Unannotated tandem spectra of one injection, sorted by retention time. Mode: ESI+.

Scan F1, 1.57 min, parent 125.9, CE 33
mz:108.9 ab:999
mz:125.9 ab:116

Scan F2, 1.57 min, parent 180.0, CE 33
mz:131.9 ab:53
mz:133.1 ab:162
mz:134.0 ab:69
mz:161.1 ab:38
mz:162.9 ab:999

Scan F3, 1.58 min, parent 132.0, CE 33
mz:85.9 ab:999
mz:113.0 ab:31
mz:114.0 ab:35
mz:132.0 ab:205

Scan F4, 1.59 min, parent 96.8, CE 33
mz:95.9 ab:389
mz:96.9 ab:999

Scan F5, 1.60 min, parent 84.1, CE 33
mz:55.0 ab:1
mz:77.1 ab:1
mz:83.8 ab:999

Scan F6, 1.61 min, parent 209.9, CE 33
mz:174.9 ab:85
mz:177.9 ab:81
mz:193.0 ab:999

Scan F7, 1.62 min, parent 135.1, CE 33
mz:88.9 ab:999
mz:135.0 ab:95

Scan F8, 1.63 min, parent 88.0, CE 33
mz:71.0 ab:10
mz:87.9 ab:999

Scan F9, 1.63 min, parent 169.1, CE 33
mz:123.0 ab:259
mz:141.0 ab:21
mz:151.9 ab:999

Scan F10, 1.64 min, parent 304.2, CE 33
mz:199.3 ab:149
mz:285.4 ab:60
mz:286.9 ab:999

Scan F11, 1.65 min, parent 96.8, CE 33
mz:67.9 ab:3
mz:68.9 ab:2
mz:79.0 ab:2
mz:96.8 ab:999

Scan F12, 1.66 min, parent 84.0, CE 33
mz:83.1 ab:70
mz:83.9 ab:999

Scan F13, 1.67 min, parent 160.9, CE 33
mz:73.0 ab:28
mz:86.0 ab:46
mz:86.8 ab:104
mz:88.0 ab:999
mz:104.0 ab:29
mz:106.0 ab:55
mz:107.0 ab:210
mz:108.0 ab:27
mz:114.9 ab:46
mz:117.9 ab:36
mz:118.9 ab:40
mz:124.8 ab:26
mz:128.0 ab:33
mz:129.0 ab:108
mz:130.0 ab:64
mz:132.0 ab:99
mz:133.1 ab:79
mz:142.0 ab:114
mz:143.0 ab:314
mz:144.0 ab:798
mz:146.0 ab:42
mz:161.0 ab:158

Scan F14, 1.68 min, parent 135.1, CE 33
mz:89.0 ab:999
mz:106.9 ab:24
mz:135.1 ab:150

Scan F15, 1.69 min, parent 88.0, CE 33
mz:71.0 ab:8
mz:87.9 ab:999

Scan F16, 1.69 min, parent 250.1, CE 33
mz:87.9 ab:64
mz:232.1 ab:999

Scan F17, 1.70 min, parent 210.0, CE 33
mz:174.9 ab:54
mz:177.9 ab:106
mz:192.9 ab:999

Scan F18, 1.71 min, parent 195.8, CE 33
mz:163.2 ab:190
mz:163.9 ab:999
mz:168.0 ab:25
mz:177.1 ab:61
mz:178.1 ab:107
mz:179.0 ab:42
mz:181.8 ab:38

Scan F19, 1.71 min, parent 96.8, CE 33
mz:95.8 ab:417
mz:96.9 ab:999

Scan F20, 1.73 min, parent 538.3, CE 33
mz:231.1 ab:57
mz:306.1 ab:111
mz:317.1 ab:49
mz:334.2 ab:999
mz:335.2 ab:32
mz:409.2 ab:666
mz:410.2 ab:20
mz:520.3 ab:140
mz:521.3 ab:24

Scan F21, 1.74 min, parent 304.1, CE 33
mz:199.0 ab:197
mz:228.0 ab:45
mz:285.3 ab:33
mz:286.2 ab:142
mz:286.8 ab:999

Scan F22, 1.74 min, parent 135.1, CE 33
mz:88.9 ab:999
mz:117.1 ab:26
mz:135.1 ab:177

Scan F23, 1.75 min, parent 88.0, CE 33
mz:71.0 ab:9
mz:88.0 ab:999

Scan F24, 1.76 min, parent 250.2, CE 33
mz:232.2 ab:999
mz:233.2 ab:20

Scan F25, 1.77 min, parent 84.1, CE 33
mz:82.9 ab:20
mz:83.9 ab:999

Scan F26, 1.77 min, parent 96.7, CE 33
mz:95.9 ab:502
mz:97.0 ab:999

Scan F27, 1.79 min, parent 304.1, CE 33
mz:171.1 ab:67
mz:199.0 ab:172
mz:228.0 ab:30
mz:272.1 ab:28
mz:285.5 ab:49
mz:286.9 ab:999

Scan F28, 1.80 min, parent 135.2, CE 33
mz:89.0 ab:999
mz:107.0 ab:23
mz:135.1 ab:135

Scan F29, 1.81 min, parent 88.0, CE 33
mz:86.9 ab:40
mz:87.9 ab:999

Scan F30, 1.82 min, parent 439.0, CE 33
mz:174.0 ab:108
mz:220.0 ab:999

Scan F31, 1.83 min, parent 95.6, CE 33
mz:67.0 ab:9
mz:68.1 ab:2
mz:77.9 ab:2
mz:95.8 ab:999

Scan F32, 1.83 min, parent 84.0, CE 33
mz:83.9 ab:999

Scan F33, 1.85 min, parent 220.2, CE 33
mz:173.0 ab:56
mz:174.1 ab:90
mz:202.2 ab:999

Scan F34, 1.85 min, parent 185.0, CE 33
mz:110.0 ab:40
mz:133.9 ab:999
mz:166.1 ab:64
mz:167.1 ab:145
mz:168.1 ab:50

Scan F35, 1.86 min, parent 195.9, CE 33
mz:133.0 ab:31
mz:150.1 ab:22
mz:151.1 ab:59
mz:161.0 ab:45
mz:163.0 ab:190
mz:163.8 ab:999
mz:177.1 ab:69
mz:178.0 ab:98
mz:179.0 ab:235
mz:181.8 ab:58

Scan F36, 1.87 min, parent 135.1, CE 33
mz:88.9 ab:999
mz:107.0 ab:26
mz:135.0 ab:175

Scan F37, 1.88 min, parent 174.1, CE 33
mz:126.0 ab:116
mz:127.1 ab:627
mz:128.1 ab:999
mz:156.1 ab:47
mz:157.2 ab:49

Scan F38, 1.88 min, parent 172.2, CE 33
mz:124.0 ab:44
mz:125.1 ab:367
mz:126.1 ab:999
mz:127.0 ab:682
mz:154.0 ab:32
mz:155.0 ab:65
mz:156.0 ab:38

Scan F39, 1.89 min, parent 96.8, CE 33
mz:95.9 ab:444
mz:96.9 ab:999

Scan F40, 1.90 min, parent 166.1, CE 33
mz:119.9 ab:999
mz:149.0 ab:41

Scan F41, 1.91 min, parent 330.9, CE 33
mz:120.1 ab:97
mz:166.0 ab:999

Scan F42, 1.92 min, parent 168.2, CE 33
mz:120.0 ab:194
mz:121.0 ab:999
mz:122.0 ab:39
mz:149.9 ab:50

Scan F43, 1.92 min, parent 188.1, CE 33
mz:87.0 ab:48
mz:87.9 ab:121
mz:99.1 ab:36
mz:104.9 ab:395
mz:131.1 ab:36
mz:132.4 ab:32
mz:141.0 ab:44
mz:142.1 ab:63
mz:143.1 ab:73
mz:145.2 ab:115
mz:150.9 ab:36
mz:152.1 ab:46
mz:153.0 ab:85
mz:155.0 ab:693
mz:156.0 ab:181
mz:159.2 ab:55
mz:160.2 ab:47
mz:161.1 ab:40
mz:169.1 ab:364
mz:170.1 ab:999
mz:171.1 ab:942
mz:172.1 ab:38

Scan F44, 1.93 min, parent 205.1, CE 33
mz:122.1 ab:48
mz:148.9 ab:119
mz:160.1 ab:22
mz:169.1 ab:67
mz:170.1 ab:202
mz:174.2 ab:26
mz:186.1 ab:378
mz:187.2 ab:824
mz:188.1 ab:999

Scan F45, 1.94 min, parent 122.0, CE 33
mz:105.0 ab:999
mz:122.0 ab:304

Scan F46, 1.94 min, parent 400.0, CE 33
mz:122.0 ab:999
mz:148.9 ab:26
mz:204.9 ab:22
mz:279.0 ab:315

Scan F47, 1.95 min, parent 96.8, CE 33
mz:68.9 ab:21
mz:96.9 ab:999

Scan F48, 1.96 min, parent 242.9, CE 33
mz:105.0 ab:43
mz:122.0 ab:999
mz:196.1 ab:91
mz:197.1 ab:37
mz:224.1 ab:23
mz:225.1 ab:43

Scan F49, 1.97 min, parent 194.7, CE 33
mz:105.0 ab:168
mz:122.1 ab:636
mz:133.0 ab:80
mz:134.0 ab:85
mz:135.0 ab:120
mz:138.1 ab:76
mz:143.9 ab:41
mz:148.1 ab:96
mz:149.0 ab:65
mz:150.1 ab:35
mz:150.9 ab:96
mz:152.2 ab:41
mz:159.2 ab:44
mz:162.0 ab:999
mz:163.0 ab:822
mz:166.2 ab:78
mz:167.2 ab:165
mz:176.0 ab:312
mz:177.1 ab:799
mz:178.1 ab:81
mz:179.6 ab:57
mz:186.6 ab:51

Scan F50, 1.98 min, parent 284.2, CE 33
mz:122.0 ab:30
mz:266.2 ab:999
mz:267.1 ab:25

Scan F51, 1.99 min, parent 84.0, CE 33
mz:73.9 ab:1
mz:83.8 ab:999

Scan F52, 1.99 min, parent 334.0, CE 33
mz:136.9 ab:71
mz:154.9 ab:999
mz:180.1 ab:25
mz:316.7 ab:109

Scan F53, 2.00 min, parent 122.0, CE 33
mz:104.9 ab:999
mz:122.0 ab:242

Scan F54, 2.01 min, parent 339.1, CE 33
mz:105.0 ab:178
mz:121.9 ab:674
mz:123.1 ab:59
mz:134.9 ab:72
mz:144.1 ab:136
mz:176.0 ab:117
mz:177.1 ab:102
mz:185.0 ab:999
mz:186.2 ab:75
mz:200.2 ab:89
mz:203.2 ab:245
mz:217.1 ab:66
mz:218.1 ab:76
mz:238.8 ab:67
mz:241.2 ab:90
mz:251.2 ab:114
mz:279.5 ab:128
mz:294.4 ab:76
mz:307.3 ab:77
mz:320.3 ab:401
mz:321.2 ab:759
mz:322.3 ab:182

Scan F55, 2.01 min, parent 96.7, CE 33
mz:95.9 ab:515
mz:97.0 ab:999

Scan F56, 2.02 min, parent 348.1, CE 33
mz:125.0 ab:24
mz:169.0 ab:999
mz:180.1 ab:92
mz:313.1 ab:62
mz:329.2 ab:80
mz:330.2 ab:64
mz:330.9 ab:275

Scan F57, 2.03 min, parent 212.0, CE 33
mz:193.1 ab:25
mz:194.0 ab:56
mz:195.1 ab:999

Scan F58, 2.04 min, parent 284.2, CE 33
mz:122.0 ab:21
mz:266.2 ab:999
mz:267.3 ab:26

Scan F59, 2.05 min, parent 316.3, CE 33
mz:158.9 ab:34
mz:176.2 ab:118
mz:184.2 ab:32
mz:216.1 ab:999
mz:217.2 ab:90
mz:260.1 ab:43

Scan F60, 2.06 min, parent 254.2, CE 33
mz:236.1 ab:999
mz:237.1 ab:45

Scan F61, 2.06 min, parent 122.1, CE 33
mz:104.9 ab:999
mz:122.0 ab:349

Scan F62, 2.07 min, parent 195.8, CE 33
mz:163.1 ab:174
mz:163.9 ab:999
mz:177.1 ab:77
mz:178.1 ab:193
mz:179.1 ab:50
mz:181.7 ab:51

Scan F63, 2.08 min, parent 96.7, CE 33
mz:69.0 ab:5
mz:97.0 ab:999

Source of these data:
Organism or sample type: Nicotiana tabacum
Strain: White Burley
Method: LC-MS positive ion mode, Thermo LTQ
Material: leaf
Study: M-CMV infected Nicotiana tabacum
Repository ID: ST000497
